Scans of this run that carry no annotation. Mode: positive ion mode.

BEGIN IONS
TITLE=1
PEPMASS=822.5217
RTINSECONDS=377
146.9834 12
337.2711 4
483.2467 49
484.2495 10
542.3210 100
543.3234 27
544.3258 5
END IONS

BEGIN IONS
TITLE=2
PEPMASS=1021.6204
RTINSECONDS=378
104.1079 15
184.0733 77
361.2692 14
445.2290 11
483.2360 12
494.3273 10
504.3058 35
506.3112 9
520.3371 100
521.3397 44
524.2634 11
542.3220 89
544.3534 16
566.3188 11
END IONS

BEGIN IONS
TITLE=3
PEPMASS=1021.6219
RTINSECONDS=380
184.0744 100
185.0760 10
478.2971 13
494.3337 6
500.2663 16
520.3383 39
521.3363 11
522.2562 13
542.3177 50
543.3127 16
544.3353 85
545.3386 30
546.2650 11
548.2726 20
END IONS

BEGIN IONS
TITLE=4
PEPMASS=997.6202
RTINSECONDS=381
184.0761 45
337.2693 7
478.2859 10
494.3127 6
500.2694 17
502.2994 5
518.3296 6
520.3380 100
521.3450 29
522.2573 16
523.2556 6
524.2708 16
542.3183 9
566.3230 9
END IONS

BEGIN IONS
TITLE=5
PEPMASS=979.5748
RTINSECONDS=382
337.2704 31
338.2807 11
361.2768 18
460.2781 17
478.2886 100
479.2909 17
482.3343 13
484.2765 26
500.2730 19
502.2901 87
503.2890 43
520.3494 14
542.3186 24
543.3170 21
END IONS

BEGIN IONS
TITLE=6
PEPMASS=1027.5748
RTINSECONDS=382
104.1121 32
184.0748 21
361.2722 18
385.2705 25
502.2921 63
503.2922 16
508.2767 15
520.3391 100
521.3403 93
522.3431 53
526.2890 73
527.2914 29
542.3185 52
548.2716 14
END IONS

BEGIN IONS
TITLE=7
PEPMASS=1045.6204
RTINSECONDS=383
104.1114 7
184.0742 8
520.3364 100
521.3393 47
522.3448 16
523.3466 4
542.3168 8
544.3365 38
545.3401 12
568.3385 9
569.3413 4
1041.6732 9
1042.6855 4
END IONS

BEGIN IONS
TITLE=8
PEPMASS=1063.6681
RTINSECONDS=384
104.1111 13
184.0741 9
520.3367 100
521.3394 25
522.3409 5
542.3181 35
543.3234 9
544.3368 96
545.3400 28
546.3431 6
623.4414 3
1061.6537 7
1063.6694 49
END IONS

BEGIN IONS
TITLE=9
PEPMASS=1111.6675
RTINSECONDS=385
104.1112 38
184.0744 14
520.3362 13
542.3187 52
543.3196 17
544.3370 100
545.3428 27
566.3188 59
567.3219 24
568.3361 79
569.3417 22
590.3219 37
1109.6519 20
1111.6749 31
END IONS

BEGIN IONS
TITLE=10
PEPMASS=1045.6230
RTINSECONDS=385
104.1108 14
184.0737 11
520.3371 100
521.3436 44
522.3424 16
523.3407 5
542.3195 22
544.3379 53
545.3403 21
546.3380 7
566.3217 13
568.3363 13
569.3445 7
1041.6699 5
END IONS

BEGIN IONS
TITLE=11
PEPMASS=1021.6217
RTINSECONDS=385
104.1110 15
184.0728 10
520.3347 100
521.3431 29
522.3473 7
542.3208 23
543.3214 6
544.3381 92
545.3423 13
566.3292 10
567.3111 5
567.3356 6
568.3389 17
569.3381 5
END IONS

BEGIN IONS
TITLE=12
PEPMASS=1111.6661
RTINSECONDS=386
104.1117 49
184.0695 16
520.3419 22
542.3186 70
543.3157 23
544.3371 100
545.3383 28
566.3178 55
567.3187 17
568.3370 71
569.3409 19
590.3138 41
1109.6545 32
1111.6595 21
END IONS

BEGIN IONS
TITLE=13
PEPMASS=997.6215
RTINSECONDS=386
104.1101 41
184.0732 12
313.2630 9
520.3353 100
521.3368 36
542.3201 32
543.2873 7
543.3357 8
544.2801 8
544.3417 47
545.3459 23
546.3444 8
566.3163 11
590.3223 8
END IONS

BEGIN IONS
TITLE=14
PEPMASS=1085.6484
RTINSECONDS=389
104.1111 79
459.2437 14
496.3365 21
518.3185 100
519.3199 33
520.3350 21
542.3157 42
544.3368 23
566.3173 29
567.3200 13
568.3370 23
590.3269 27
591.3301 14
1085.6525 21
END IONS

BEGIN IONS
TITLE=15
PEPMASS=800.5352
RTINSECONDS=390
86.0974 3
104.1106 5
146.9840 21
184.0738 9
313.2698 6
459.2432 41
460.2513 11
461.2550 5
497.3425 4
518.3182 100
519.3218 29
520.3206 4
542.3205 7
END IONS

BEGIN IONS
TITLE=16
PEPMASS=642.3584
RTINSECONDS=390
140.0728 12
152.0727 15
170.0823 11
188.0911 87
189.0963 25
206.0980 15
220.0365 13
283.0179 15
294.0706 14
339.2878 100
340.2878 30
361.2784 10
540.3187 11
558.3137 25
END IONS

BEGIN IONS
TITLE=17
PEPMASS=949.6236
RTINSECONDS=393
104.1120 10
184.0741 25
496.3364 100
497.3396 23
498.2548 3
518.3220 7
END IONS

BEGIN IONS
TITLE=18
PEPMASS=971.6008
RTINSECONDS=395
104.1122 17
184.0743 12
459.2415 11
460.2382 4
496.3370 100
497.3387 32
518.3185 78
519.3125 12
520.3295 10
END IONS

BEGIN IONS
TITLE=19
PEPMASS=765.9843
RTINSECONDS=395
104.1106 36
459.2439 9
460.2466 3
496.3369 4
518.3191 100
519.3226 26
520.3239 5
END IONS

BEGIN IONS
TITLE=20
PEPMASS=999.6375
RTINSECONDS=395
104.1110 13
184.0740 9
459.2475 4
496.3362 100
497.3391 30
498.3423 11
499.3467 4
518.3196 45
519.3231 10
991.6698 12
992.6785 6
END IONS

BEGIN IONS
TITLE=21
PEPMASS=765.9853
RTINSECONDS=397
104.1107 23
184.0760 4
459.2444 14
460.2539 4
496.3348 11
497.3356 4
518.3181 100
519.3223 27
520.3301 8
END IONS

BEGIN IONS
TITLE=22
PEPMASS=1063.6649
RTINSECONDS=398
104.1117 27
184.0762 6
459.2464 12
496.3387 87
497.3416 14
498.3418 5
509.2672 11
518.3207 100
519.3217 34
544.3387 6
568.3278 48
569.3301 14
570.3528 9
1063.6620 21
END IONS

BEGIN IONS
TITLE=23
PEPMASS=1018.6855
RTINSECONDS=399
104.1110 32
184.0746 65
459.2444 15
496.3376 100
497.3403 28
518.3177 78
519.3230 48
520.3328 31
521.3340 8
522.3529 60
523.3576 17
1014.6537 11
1015.6678 10
1018.6882 14
END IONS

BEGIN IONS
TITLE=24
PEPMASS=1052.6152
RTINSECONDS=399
104.1116 9
184.0756 9
478.3286 6
496.3369 100
497.3411 32
498.3428 6
518.3208 38
519.3192 9
520.3300 3
544.3398 7
546.3572 7
END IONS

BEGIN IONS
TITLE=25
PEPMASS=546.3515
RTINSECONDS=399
86.1016 5
104.1113 23
125.0035 7
146.9846 10
184.0744 100
185.0766 6
339.2867 6
END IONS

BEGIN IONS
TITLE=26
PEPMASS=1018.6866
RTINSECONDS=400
104.1111 33
184.0744 61
459.2422 12
496.3370 100
497.3394 17
518.3214 77
519.3220 52
520.3348 34
521.3396 8
522.3549 40
523.3615 13
1014.6628 10
1015.6747 13
1018.6840 11
END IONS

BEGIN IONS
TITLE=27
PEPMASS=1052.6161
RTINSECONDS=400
104.1110 11
184.0738 10
313.2746 4
478.3398 5
480.3046 10
496.3370 100
497.3424 34
498.3374 4
518.3162 23
519.3199 9
520.3306 3
544.3292 7
END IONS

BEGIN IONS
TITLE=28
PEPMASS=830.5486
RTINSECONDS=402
104.1114 35
105.1158 4
459.2454 38
460.2514 9
518.2452 3
518.3210 100
519.3242 27
520.3316 6
END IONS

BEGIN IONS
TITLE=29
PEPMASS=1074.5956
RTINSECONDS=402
104.1138 15
184.0721 14
339.2958 6
459.2550 15
480.3045 10
481.3138 7
496.3344 28
502.2878 25
518.3192 100
519.3344 32
520.3217 11
522.3459 10
544.3351 10
546.3622 7
END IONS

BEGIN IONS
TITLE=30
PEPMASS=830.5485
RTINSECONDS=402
104.1111 30
459.2447 32
460.2454 6
518.3151 100
519.3234 25
520.3235 5
544.3395 3
END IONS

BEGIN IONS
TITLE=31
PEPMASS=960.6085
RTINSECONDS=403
104.1121 19
184.0705 20
339.2869 48
340.2879 15
462.2950 20
480.3047 100
481.3084 32
482.3154 10
496.3388 19
518.3068 20
522.3524 64
523.3622 18
524.3525 9
544.3396 27
END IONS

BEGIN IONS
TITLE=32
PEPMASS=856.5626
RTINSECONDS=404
87.1073 4
104.1106 31
105.1113 6
184.0776 4
195.1326 4
275.1981 4
279.2573 3
485.2641 30
486.2750 6
518.3348 9
519.3481 5
544.3363 100
545.3438 29
546.3325 4
END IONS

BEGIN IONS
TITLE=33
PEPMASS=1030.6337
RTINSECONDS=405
104.1110 14
105.1162 5
184.0757 8
496.3329 5
518.3168 8
519.3141 5
520.3394 5
522.2919 3
522.3516 100
523.3579 22
524.3674 6
544.3351 18
545.3276 6
546.3484 3
END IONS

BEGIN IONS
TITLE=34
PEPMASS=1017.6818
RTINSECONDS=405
104.1118 21
184.0743 12
478.3301 4
496.3384 100
497.3390 31
498.3420 7
505.3463 3
510.3518 4
518.3282 4
522.3537 97
523.3568 23
524.3597 4
544.3347 12
1017.6845 33
END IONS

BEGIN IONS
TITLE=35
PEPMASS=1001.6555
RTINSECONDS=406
104.1117 10
184.0751 10
480.3444 7
496.3362 6
504.3399 5
518.3191 5
522.3527 100
523.3564 26
524.3630 6
544.3402 13
END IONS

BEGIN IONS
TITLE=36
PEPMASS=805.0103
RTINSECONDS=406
104.1121 32
105.1135 6
185.1345 5
485.2628 6
518.3027 5
522.3528 14
523.3578 6
544.3368 100
545.3360 17
546.3330 9
END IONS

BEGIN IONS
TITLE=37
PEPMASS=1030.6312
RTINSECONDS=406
104.1105 12
184.0765 5
242.0448 4
485.2538 5
496.3333 10
502.3005 4
518.2810 5
518.3181 20
519.3319 4
522.3500 100
523.3545 33
524.3573 8
544.3342 28
545.3384 13
END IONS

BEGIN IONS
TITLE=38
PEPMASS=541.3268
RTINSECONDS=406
104.1114 41
146.9849 5
339.2885 5
485.2619 100
486.2656 8
END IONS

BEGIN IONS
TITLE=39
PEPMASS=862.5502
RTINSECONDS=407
104.1106 38
463.2149 7
464.2180 6
485.2609 31
486.2639 9
507.2545 12
542.3241 5
544.2728 5
544.3356 100
545.3398 31
546.3398 5
566.3241 23
568.2602 7
568.3390 19
END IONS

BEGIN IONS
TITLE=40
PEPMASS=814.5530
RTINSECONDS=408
104.1111 30
184.0735 9
459.2453 36
460.2501 7
518.3195 100
519.3212 22
520.3294 5
END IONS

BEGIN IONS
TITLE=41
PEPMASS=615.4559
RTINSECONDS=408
301.2104 18
302.2140 6
319.2215 100
320.2244 19
END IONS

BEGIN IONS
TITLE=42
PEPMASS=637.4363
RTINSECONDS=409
145.0785 5
157.0889 6
170.0816 5
173.0997 9
184.0711 9
277.1418 5
279.0949 6
295.1273 6
339.1906 10
341.2046 100
342.2057 16
343.2135 12
361.2660 8
463.2880 5
END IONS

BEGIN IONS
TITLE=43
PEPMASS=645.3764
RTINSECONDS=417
122.0641 8
140.0716 14
152.0727 18
170.0839 8
188.0935 62
189.0945 8
206.1020 25
220.0375 20
294.0740 5
341.3036 100
342.3069 24
542.3245 11
560.3352 25
561.3292 7
END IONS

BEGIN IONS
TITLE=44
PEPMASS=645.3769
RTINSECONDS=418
122.0646 11
140.0715 11
152.0743 17
170.0860 8
188.0920 66
189.0948 6
206.0993 9
220.0362 8
276.0605 6
341.2542 6
341.3031 100
342.3062 35
542.3208 12
560.3317 20
END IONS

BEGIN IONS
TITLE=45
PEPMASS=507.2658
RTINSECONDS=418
93.0719 6
104.1112 17
125.0056 8
165.1321 4
176.9966 6
184.0745 100
195.0044 15
254.8968 3
313.2646 5
337.2748 5
365.2902 3
429.3204 3
END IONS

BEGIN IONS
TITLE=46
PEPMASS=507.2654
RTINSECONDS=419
79.0600 8
86.1060 7
93.0767 9
104.1097 26
125.0052 9
175.1505 7
176.9946 9
181.0260 7
184.0746 100
195.0036 34
313.2739 22
337.2711 19
338.2784 7
507.2678 8
END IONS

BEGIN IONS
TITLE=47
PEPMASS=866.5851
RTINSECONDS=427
104.1113 6
137.0594 4
146.9853 10
157.0936 4
184.0762 6
211.0933 4
241.0495 4
341.3022 6
345.2034 4
487.2764 32
488.2757 5
544.3356 6
546.3528 100
547.3499 16
END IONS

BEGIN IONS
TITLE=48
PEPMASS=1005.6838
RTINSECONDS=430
184.0733 87
185.0790 5
341.3029 4
464.3092 8
482.3300 19
483.3268 5
504.3053 13
522.3552 16
524.3679 100
525.3680 23
526.2125 4
526.2900 74
526.3657 5
527.2894 20
END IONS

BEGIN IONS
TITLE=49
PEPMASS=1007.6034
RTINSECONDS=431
136.0762 7
184.0738 100
342.3203 7
482.3249 23
483.3360 16
504.3001 11
507.3639 7
522.3567 7
524.3651 90
525.3701 45
526.2863 78
526.3528 10
527.2507 7
527.2983 22
END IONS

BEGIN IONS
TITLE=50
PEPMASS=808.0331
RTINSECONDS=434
104.1113 19
487.2804 6
488.2828 3
546.3513 100
547.3557 39
548.3588 7
END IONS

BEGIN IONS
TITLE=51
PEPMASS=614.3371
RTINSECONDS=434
104.1129 29
121.0310 6
149.9907 6
184.0321 6
194.0597 5
313.1881 6
341.3004 14
394.2167 6
443.2561 5
466.2556 5
487.2770 100
488.2820 18
524.3161 6
546.3512 45
END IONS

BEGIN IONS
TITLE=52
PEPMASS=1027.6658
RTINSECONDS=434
104.1127 23
184.0640 4
487.2791 10
524.3702 20
525.3699 5
546.3500 100
547.3556 32
548.3595 7
END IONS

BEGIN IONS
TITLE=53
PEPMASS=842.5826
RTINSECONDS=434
104.1106 24
487.2751 41
488.2794 7
546.2489 3
546.2878 4
546.3518 100
547.3615 27
548.3574 6
END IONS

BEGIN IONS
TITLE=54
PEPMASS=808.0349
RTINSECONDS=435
104.1123 13
184.0749 5
487.2743 12
488.2771 5
546.2598 3
546.3506 100
547.3564 32
548.3508 9
749.4914 3
END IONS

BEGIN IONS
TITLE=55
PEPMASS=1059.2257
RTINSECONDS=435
104.1100 23
294.1481 5
524.3665 39
525.3755 15
526.3777 5
546.3488 100
547.3561 47
548.3491 11
1047.7286 9
1048.7312 5
1048.8169 5
1049.7485 5
END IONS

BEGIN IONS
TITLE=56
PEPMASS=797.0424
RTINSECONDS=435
104.1110 45
184.0747 34
317.0259 5
462.2529 5
487.2781 12
488.3055 6
524.3638 94
525.3661 33
526.3723 6
546.3508 100
547.3568 43
548.3356 6
555.2219 5
END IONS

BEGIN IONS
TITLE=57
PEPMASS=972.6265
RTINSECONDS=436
86.1012 7
104.1118 13
184.0703 6
340.1226 4
341.3066 5
487.2842 5
506.3501 4
524.2947 4
524.3717 100
525.3739 27
526.3756 8
546.3478 37
547.3455 7
547.3817 6
END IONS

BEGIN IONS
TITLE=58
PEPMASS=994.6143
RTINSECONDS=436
95.0146 4
104.1082 20
120.0847 4
184.0821 5
202.1206 5
482.3189 6
487.2802 14
488.2975 4
508.3269 4
524.3669 15
546.3488 100
547.3510 33
548.3598 7
795.1622 4
END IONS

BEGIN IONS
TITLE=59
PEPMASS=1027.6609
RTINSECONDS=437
104.1117 33
135.0035 5
184.0712 11
230.1538 5
487.2697 11
504.3009 6
522.2469 7
524.3674 23
546.3541 100
547.2896 6
547.3517 29
548.3477 6
END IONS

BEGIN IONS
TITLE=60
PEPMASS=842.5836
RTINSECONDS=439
104.1116 29
164.0140 5
184.0763 7
225.0874 4
358.2239 4
433.1534 5
487.2763 25
488.2842 11
510.2720 6
522.2159 4
546.3527 100
546.4449 4
547.3517 33
640.2603 5
END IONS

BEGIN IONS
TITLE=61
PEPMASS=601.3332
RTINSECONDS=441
104.1116 32
140.0691 11
145.1345 10
155.0153 11
173.0246 14
184.0739 100
185.0812 14
186.0739 6
255.1187 6
261.1032 8
267.2748 7
301.0470 6
341.3051 46
342.2946 18
END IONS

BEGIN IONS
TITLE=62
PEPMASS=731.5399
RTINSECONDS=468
87.0837 3
87.1013 3
184.0739 100
185.0762 7
197.0829 4
267.1121 3
327.1191 4
329.1635 3
377.2646 46
378.2634 10
381.2459 4
401.2654 6
425.2020 8
633.4536 4
END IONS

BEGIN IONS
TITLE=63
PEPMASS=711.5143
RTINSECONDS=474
95.0906 5
151.1534 5
153.0508 6
189.1092 5
195.0984 5
205.0150 7
265.1669 4
337.2716 4
357.1618 5
357.2373 100
358.1660 5
358.2437 20
377.2634 12
401.2603 5
END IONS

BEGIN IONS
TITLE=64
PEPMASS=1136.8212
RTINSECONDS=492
749.5104 7
750.5118 3
808.5811 100
809.5856 54
810.5834 15
811.5925 3
END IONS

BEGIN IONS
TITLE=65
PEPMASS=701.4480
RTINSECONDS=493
184.0740 16
373.2098 100
374.2130 27
375.2223 3
END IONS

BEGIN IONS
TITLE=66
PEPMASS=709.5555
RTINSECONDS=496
351.1449 3
351.2280 7
352.2296 3
353.2650 100
354.2690 17
377.2607 7
379.2810 69
380.2832 19
END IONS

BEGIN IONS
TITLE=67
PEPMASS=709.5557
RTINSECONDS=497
349.2103 3
351.2274 13
353.2644 97
354.2692 18
355.2708 3
377.2588 4
379.2797 100
380.2820 17
381.2854 4
END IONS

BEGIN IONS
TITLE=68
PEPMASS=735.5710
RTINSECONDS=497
184.0740 51
185.0784 4
349.2101 4
377.2646 6
379.2805 100
380.2831 24
381.2863 3
END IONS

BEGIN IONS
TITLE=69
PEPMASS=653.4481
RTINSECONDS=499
349.2092 100
350.2116 17
353.2630 16
END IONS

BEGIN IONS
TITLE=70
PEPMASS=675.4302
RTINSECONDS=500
102.0950 5
137.0583 7
138.0629 5
184.0687 6
324.1916 5
349.2079 100
350.2149 23
361.2511 5
373.1523 5
373.2125 73
374.2108 22
466.2078 5
568.2986 5
END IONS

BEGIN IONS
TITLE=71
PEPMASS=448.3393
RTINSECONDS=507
91.0611 17
92.0646 5
95.0934 6
114.1290 5
119.0543 7
123.0506 15
136.0775 100
137.0838 10
147.0465 11
165.0580 60
182.0815 35
183.0445 5
183.0878 6
277.1382 5
END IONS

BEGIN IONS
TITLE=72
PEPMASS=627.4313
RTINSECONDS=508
181.0833 6
269.1322 3
297.1296 3
301.0998 4
301.1258 3
325.1623 5
325.2069 100
326.2083 16
349.2103 74
350.2109 14
539.3127 3
571.3755 5
END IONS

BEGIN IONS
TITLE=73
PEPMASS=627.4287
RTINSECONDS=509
109.1011 4
123.0482 5
137.0673 4
211.0930 4
229.1547 5
267.2511 4
325.1570 5
325.2097 100
326.2145 13
327.1538 4
327.1860 4
349.2088 26
350.2213 6
407.0971 4
END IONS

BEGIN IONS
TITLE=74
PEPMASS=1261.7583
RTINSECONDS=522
81.0396 4
186.0759 15
204.0879 19
366.0848 10
366.1382 100
367.0719 3
367.1428 16
368.1403 6
528.2015 3
611.3209 3
808.5887 5
END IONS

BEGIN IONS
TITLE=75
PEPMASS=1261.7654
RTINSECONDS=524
186.0764 3
204.0826 18
366.1304 100
367.1320 15
368.1336 3
END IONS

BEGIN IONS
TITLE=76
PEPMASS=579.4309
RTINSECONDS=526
109.1041 3
123.0464 4
301.2075 100
302.2124 18
303.2124 4
325.2074 67
326.2102 5
END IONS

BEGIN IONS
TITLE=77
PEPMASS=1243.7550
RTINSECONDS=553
144.0675 5
186.0745 15
204.0888 29
366.1368 100
367.1328 13
368.1404 4
549.2169 3
END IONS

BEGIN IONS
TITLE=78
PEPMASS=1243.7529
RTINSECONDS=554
144.0704 3
168.0625 6
186.0766 11
204.0848 24
366.1379 100
367.1390 10
528.1791 3
536.4948 4
547.3063 3
548.9233 4
787.6031 5
834.5955 5
END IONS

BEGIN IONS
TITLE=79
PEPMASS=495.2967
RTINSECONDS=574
107.0927 4
135.0057 7
141.0965 4
184.0740 7
184.1466 4
211.0448 3
213.9950 4
223.0931 4
242.8380 4
277.1552 3
316.1675 3
318.8000 4
346.2439 4
495.2978 100
END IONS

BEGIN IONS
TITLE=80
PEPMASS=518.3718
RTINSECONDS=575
135.0029 10
147.1184 5
237.1048 5
248.1422 5
249.0644 6
305.1284 23
306.1281 5
327.1323 6
361.1921 100
362.1933 28
363.1940 5
417.2530 43
418.2486 12
473.3232 9
END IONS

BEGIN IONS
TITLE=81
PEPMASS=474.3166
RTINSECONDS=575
93.0725 7
97.1042 8
119.0917 6
135.0041 38
162.1402 7
181.1175 6
249.0675 59
250.0635 16
305.1274 74
306.1312 18
361.1893 100
362.1984 28
416.3064 7
417.2542 21
END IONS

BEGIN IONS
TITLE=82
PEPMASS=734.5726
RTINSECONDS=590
184.0739 59
252.2708 8
264.2661 20
265.2602 10
272.2576 9
282.2763 100
283.2805 18
300.2866 33
536.5051 21
554.5120 94
555.5172 50
556.5070 8
572.5202 49
573.5243 9
END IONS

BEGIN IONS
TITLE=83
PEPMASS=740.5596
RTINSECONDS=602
133.0846 7
135.0074 7
175.0410 8
195.0025 6
270.9722 9
315.0054 11
357.2739 7
383.2057 7
391.1997 9
404.9040 6
439.1962 6
500.3645 6
559.3651 7
740.5628 100
END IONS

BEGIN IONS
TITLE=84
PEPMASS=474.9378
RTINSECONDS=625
84.0680 6
135.0056 100
137.0199 6
149.1324 6
197.0780 10
200.9550 8
202.9913 7
237.1120 5
270.9783 14
341.3084 6
347.1808 15
457.3160 5
473.3396 16
473.3856 5
END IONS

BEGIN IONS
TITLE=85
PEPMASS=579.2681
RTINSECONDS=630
134.0201 5
135.0074 11
142.9426 20
159.1170 5
164.9213 100
209.0425 5
219.0957 5
238.8607 7
282.2810 11
299.3009 5
311.0077 5
417.1830 6
435.2169 5
451.2246 5
END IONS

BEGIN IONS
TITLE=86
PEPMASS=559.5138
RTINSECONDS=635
90.9833 3
135.0050 5
153.0910 7
165.0276 4
175.0399 3
176.0618 4
181.1224 4
195.1297 4
201.0828 4
226.9448 5
238.1613 3
254.2581 4
314.1306 3
559.5129 100
END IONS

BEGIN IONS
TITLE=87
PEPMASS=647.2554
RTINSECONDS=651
123.0480 9
135.0001 9
142.9409 31
155.0730 5
158.9639 7
164.9206 100
202.0500 8
207.0141 5
226.9673 6
232.9103 45
270.9527 7
321.2195 5
475.3318 7
511.2755 5
END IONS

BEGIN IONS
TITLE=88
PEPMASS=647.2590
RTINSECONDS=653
135.0056 15
142.9421 45
164.9218 100
166.9206 7
221.1096 8
226.9679 7
232.9074 52
255.1196 6
307.1089 6
315.0119 7
512.3058 6
536.3132 7
645.4449 6
645.5245 10
END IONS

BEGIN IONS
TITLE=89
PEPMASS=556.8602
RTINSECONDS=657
123.0480 75
135.0049 58
142.9411 66
191.1016 58
216.9171 63
218.9293 58
226.9450 100
253.1440 63
285.0588 61
293.1384 78
341.2184 58
356.0726 63
423.0943 60
555.2740 56
END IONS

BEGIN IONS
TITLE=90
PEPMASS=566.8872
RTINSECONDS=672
124.0574 6
142.9408 11
164.8973 7
176.0698 5
226.9516 100
227.9500 13
237.1083 9
253.1069 6
294.9367 6
295.1557 8
362.9316 8
497.2585 9
565.2962 11
565.3641 6
END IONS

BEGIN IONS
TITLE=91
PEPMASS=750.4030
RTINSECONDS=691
123.0431 10
132.1044 5
146.1214 6
226.9476 12
265.2201 6
376.2397 6
398.1840 7
459.3547 6
709.2416 6
709.3762 100
710.2821 8
710.3774 40
711.3817 46
712.3776 22
END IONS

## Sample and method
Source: Mus musculus
Acquired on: maXis 4G
Study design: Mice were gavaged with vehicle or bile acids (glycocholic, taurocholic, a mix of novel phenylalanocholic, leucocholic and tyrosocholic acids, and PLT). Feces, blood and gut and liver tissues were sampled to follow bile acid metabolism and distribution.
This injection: treatment: taurocholic acid gavage; extract: methanol-water (7:3); material: jejunum
Title: Bile acids gavage experiment
Keywords: bile acids, mice
MassIVE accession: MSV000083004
